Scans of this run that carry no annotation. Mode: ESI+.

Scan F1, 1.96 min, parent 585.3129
368.176 137
385.200 181
425.198 60
439.214 65
467.206 170
567.307 59
585.316 999

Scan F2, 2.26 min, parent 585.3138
285.103 49
368.175 100
385.199 222
425.199 50
439.210 93
467.208 227
468.211 62
567.308 87
585.318 999

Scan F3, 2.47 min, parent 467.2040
239.097 49
241.113 63
285.102 85
324.112 65
449.197 157
450.186 42
467.207 999

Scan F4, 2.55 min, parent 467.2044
239.095 53
324.115 140
449.197 144
450.196 58
467.207 999

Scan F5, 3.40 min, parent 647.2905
647.293 999

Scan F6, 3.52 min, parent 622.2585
507.200 74
508.264 73
540.006 64
604.252 57
607.301 52
622.262 999

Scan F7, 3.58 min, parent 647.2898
647.294 999

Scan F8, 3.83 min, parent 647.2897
627.320 37
645.276 84
647.294 999

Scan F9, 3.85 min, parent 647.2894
645.279 77
647.293 999

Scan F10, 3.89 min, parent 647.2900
645.278 29
647.293 999

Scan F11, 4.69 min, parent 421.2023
181.059 39
195.076 55
196.096 86
223.106 104
224.107 40
239.099 77
305.110 84
335.143 47
348.153 89
349.157 42
377.190 92
403.195 79
404.203 52
421.204 999

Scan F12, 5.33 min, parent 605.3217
324.190 47
389.217 70
405.208 60
489.229 54
605.324 999

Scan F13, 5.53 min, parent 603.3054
405.210 62
603.309 999

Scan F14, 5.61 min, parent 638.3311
224.088 37
237.055 77
239.071 108
324.190 35
355.164 56
405.209 141
421.175 101
422.179 48
424.203 47
505.229 71
606.310 999
607.311 273
608.315 98
638.337 758

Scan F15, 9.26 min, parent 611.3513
261.109 55
299.161 999
300.165 182
317.172 849
318.173 140

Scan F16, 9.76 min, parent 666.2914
203.139 96
300.193 126
506.707 56
587.760 519
588.261 319
588.762 156
610.782 66
611.281 66
633.810 58
644.301 999
644.802 697
645.304 249
645.802 82
660.283 58

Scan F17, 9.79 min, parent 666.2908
203.139 78
300.191 72
531.216 89
531.718 79
585.253 65
587.759 565
588.260 367
588.764 106
610.782 103
641.297 67
643.308 99
644.302 999
644.802 781
645.305 248

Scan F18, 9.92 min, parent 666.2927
203.141 65
531.215 89
587.759 610
588.260 326
588.763 204
610.779 149
611.280 110
611.780 65
644.302 999
644.803 744
645.303 301
645.805 119
647.291 64
660.789 63

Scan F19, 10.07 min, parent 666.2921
300.192 64
530.257 85
531.219 77
587.761 538
588.260 307
588.761 162
610.781 86
611.274 94
644.300 999
644.802 734
645.304 252
645.802 81
662.410 76
666.298 68

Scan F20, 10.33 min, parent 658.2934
545.212 229
545.718 97
567.229 106
579.762 458
580.263 361
600.744 108
601.755 547
602.257 373
602.753 310
603.253 178
636.303 999
636.804 638
637.307 232
658.298 924

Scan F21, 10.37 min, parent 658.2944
545.214 129
545.716 64
546.215 33
579.761 68
580.262 43
598.746 63
601.756 444
602.258 290
602.759 149
603.257 65
636.304 154
636.805 77
655.790 29
658.298 999

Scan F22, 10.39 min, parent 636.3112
169.098 197
185.093 260
203.103 141
203.140 568
298.176 150
300.192 718
301.191 129
316.187 999
317.189 238
399.259 174
459.128 594
460.132 122
558.197 364
593.758 225

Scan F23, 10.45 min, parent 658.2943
545.214 219
545.716 135
546.218 50
579.762 161
580.265 71
599.250 73
601.757 490
602.258 332
602.761 212
603.265 95
636.302 155
636.806 114
637.305 50
658.298 999

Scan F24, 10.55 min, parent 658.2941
300.192 101
545.214 155
545.716 103
579.762 84
600.748 246
601.248 184
601.755 471
602.257 473
602.759 258
603.260 143
603.757 86
636.303 212
636.802 117
658.299 999

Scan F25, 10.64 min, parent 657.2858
440.185 71
508.688 53
544.207 207
544.710 109
545.208 62
598.243 62
600.748 739
601.250 352
601.752 264
602.254 152
602.754 109
603.255 52
636.301 58
657.291 999

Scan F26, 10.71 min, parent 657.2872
541.201 26
544.207 158
544.708 113
545.211 50
565.230 28
565.730 24
597.741 43
598.242 41
600.749 672
601.250 441
601.752 152
602.255 57
654.782 24
657.291 999

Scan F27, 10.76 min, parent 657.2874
541.199 25
544.206 180
544.708 96
545.210 37
565.231 24
597.740 59
598.242 51
598.743 19
600.749 687
601.250 387
601.751 141
602.252 39
654.281 20
657.291 999

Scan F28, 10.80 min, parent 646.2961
203.140 210
300.192 198
322.138 187
336.152 129
435.220 279
440.184 999
440.685 430
459.129 170
583.776 173
589.757 221
597.775 124
632.302 237
632.803 211
646.298 219

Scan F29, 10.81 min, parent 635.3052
183.077 200
203.140 623
282.145 303
296.161 133
300.192 999
301.196 164
314.171 351
399.259 163
413.237 141
429.194 322
429.695 161
459.128 781
460.131 165
558.197 548

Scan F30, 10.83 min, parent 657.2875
544.206 200
544.708 98
545.209 36
565.230 29
597.741 35
598.242 35
600.748 649
601.250 428
601.751 157
602.254 49
602.749 62
603.250 40
654.785 27
657.291 999

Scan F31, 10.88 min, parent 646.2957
203.140 205
300.192 307
435.221 179
440.184 999
440.686 491
459.127 213
547.229 192
583.775 177
586.749 178
589.758 216
593.758 355
594.259 281
632.303 258
646.299 165

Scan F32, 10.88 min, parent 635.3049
183.077 223
187.109 124
203.140 685
282.145 134
282.181 141
300.192 999
314.170 160
429.193 245
429.694 121
440.185 109
459.129 647
460.132 189
558.196 313
559.202 125

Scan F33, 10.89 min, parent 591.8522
572.835 41
573.334 44
575.842 225
576.343 233
576.843 54
577.342 43
591.855 999

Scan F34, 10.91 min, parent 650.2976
203.141 30
440.184 66
440.685 44
537.217 179
537.718 127
538.220 42
590.750 34
591.252 29
593.759 554
594.260 360
594.761 135
595.262 49
648.297 39
650.301 999

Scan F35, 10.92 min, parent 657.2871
225.120 71
544.208 158
544.708 96
546.204 122
558.222 97
558.724 68
599.736 54
600.749 544
601.250 351
601.751 127
602.746 382
603.248 316
603.750 86
657.291 999

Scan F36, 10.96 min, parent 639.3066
203.140 705
300.191 999
421.241 228
440.184 480
440.685 234
459.128 310
576.785 319
577.286 180
582.767 308
583.270 208
590.783 209
625.313 547
625.814 376
639.310 330

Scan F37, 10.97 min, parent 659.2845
544.206 87
544.707 59
546.205 127
546.707 77
558.222 106
567.227 75
600.748 228
601.250 189
601.752 108
602.747 556
603.248 352
603.749 103
657.290 336
659.288 999

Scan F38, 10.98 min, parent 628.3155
169.099 91
187.109 102
197.130 60
203.140 424
204.143 57
268.165 122
282.182 106
300.191 999
301.194 117
399.259 122
459.129 216
460.131 94
558.196 169
559.199 62

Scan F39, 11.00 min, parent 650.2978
203.140 42
440.184 80
440.686 56
537.217 194
537.719 87
538.219 36
547.231 46
547.732 47
593.759 519
594.260 391
594.761 117
595.260 40
648.297 56
650.301 999

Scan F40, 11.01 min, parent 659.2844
225.121 62
544.206 92
546.205 116
546.705 80
558.222 115
567.228 62
600.748 280
601.250 204
601.752 99
602.746 594
603.248 339
603.750 103
657.290 382
659.288 999

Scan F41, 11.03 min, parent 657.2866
225.121 88
544.206 185
544.708 105
546.204 169
558.222 123
558.724 86
567.228 94
600.749 769
601.250 423
601.753 215
602.746 781
603.248 483
603.750 111
657.290 999

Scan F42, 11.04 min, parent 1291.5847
300.195 24
459.132 24
558.199 20
796.326 49
797.325 19
956.449 20
1093.459 21
1094.467 22
1178.510 42
1179.512 46
1180.512 29
1182.506 28
1183.513 27
1291.596 999

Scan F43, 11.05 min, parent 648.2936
203.140 285
300.191 150
440.184 613
440.685 302
441.187 142
537.216 433
537.719 213
547.232 402
547.732 316
590.755 124
593.759 999
594.259 708
594.759 194
648.297 408

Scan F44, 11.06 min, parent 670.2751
247.103 96
513.174 108
557.194 415
557.695 243
558.197 122
569.213 492
569.715 204
570.213 95
613.737 999
614.239 694
614.740 258
667.282 103
667.787 98
670.279 887

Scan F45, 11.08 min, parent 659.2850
363.213 502
364.216 162
544.208 159
544.709 107
546.204 129
558.224 83
600.749 394
601.250 305
601.752 154
602.746 420
603.247 326
603.748 120
657.291 695
659.289 999

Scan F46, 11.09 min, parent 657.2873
363.213 999
364.216 234
544.207 144
544.709 61
546.205 87
558.222 73
600.749 527
601.250 306
601.753 168
602.255 59
602.746 291
603.248 202
603.750 75
657.291 802

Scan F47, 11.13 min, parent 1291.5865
226.953 25
300.189 25
796.324 31
797.327 21
857.373 21
956.452 20
1178.512 60
1179.518 27
1180.519 21
1291.595 999

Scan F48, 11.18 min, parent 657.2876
363.212 41
544.207 197
544.708 112
545.210 58
546.205 56
558.222 31
565.229 33
600.748 606
601.250 435
601.752 177
602.252 56
602.746 157
603.247 94
657.290 999

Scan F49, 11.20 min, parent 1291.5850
226.951 20
300.194 20
796.327 20
1065.424 25
1178.512 70
1179.516 44
1291.595 999

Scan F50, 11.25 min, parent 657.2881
363.213 79
364.216 19
508.688 23
518.260 18
544.206 159
544.709 77
545.207 36
600.749 602
601.251 358
601.753 170
602.254 56
602.747 36
603.251 25
657.292 999

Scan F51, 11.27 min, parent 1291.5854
226.952 32
300.192 32
796.326 28
1178.518 90
1179.516 30
1180.520 31
1291.597 999

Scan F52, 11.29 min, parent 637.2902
203.139 41
300.191 56
459.130 59
478.262 30
488.689 38
524.210 211
524.711 99
525.214 34
545.232 31
580.752 692
581.254 359
581.755 154
582.254 33
637.293 999

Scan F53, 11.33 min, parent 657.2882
405.173 19
508.687 25
518.257 20
544.207 161
544.708 91
545.211 37
565.231 38
565.731 24
600.749 554
601.251 368
601.753 161
602.255 48
602.752 41
657.291 999

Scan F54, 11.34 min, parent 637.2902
203.140 46
300.192 52
365.177 38
459.129 42
488.690 33
524.210 247
524.711 136
525.212 32
545.231 38
580.751 728
581.253 480
581.753 175
582.258 39
637.293 999

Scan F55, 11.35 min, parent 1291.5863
226.951 70
796.330 40
797.328 33
1178.511 100
1179.512 84
1291.596 999

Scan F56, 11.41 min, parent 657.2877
405.174 12
508.689 16
518.258 16
544.207 142
544.709 86
545.212 34
545.713 16
565.231 20
600.749 564
601.251 350
601.753 128
602.254 46
602.754 13
657.292 999

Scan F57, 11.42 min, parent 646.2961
203.140 206
300.193 355
314.170 224
322.136 227
435.220 365
440.184 999
440.685 514
459.127 182
589.756 225
597.773 303
632.301 393
632.803 280
644.011 200
646.300 352

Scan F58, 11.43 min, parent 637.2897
183.078 83
203.141 172
300.192 232
314.170 121
459.129 158
524.208 297
524.711 165
525.212 66
558.196 102
580.751 611
581.251 371
581.756 128
582.253 80
637.294 999

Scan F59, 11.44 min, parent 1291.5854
158.967 31
226.953 64
300.190 41
1178.500 61
1291.596 999

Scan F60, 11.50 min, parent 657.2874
367.297 22
440.184 43
440.689 26
518.255 26
544.207 224
544.708 87
545.212 28
565.227 29
600.748 568
601.251 345
601.752 168
602.254 64
602.753 25
657.291 999

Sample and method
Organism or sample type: Streptomyces
Mass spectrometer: Bruker maXis ESI Quadrupole TOF
Medium: YPM agar
Extract: methanol, solid phase extraction
Material: agar culture extract
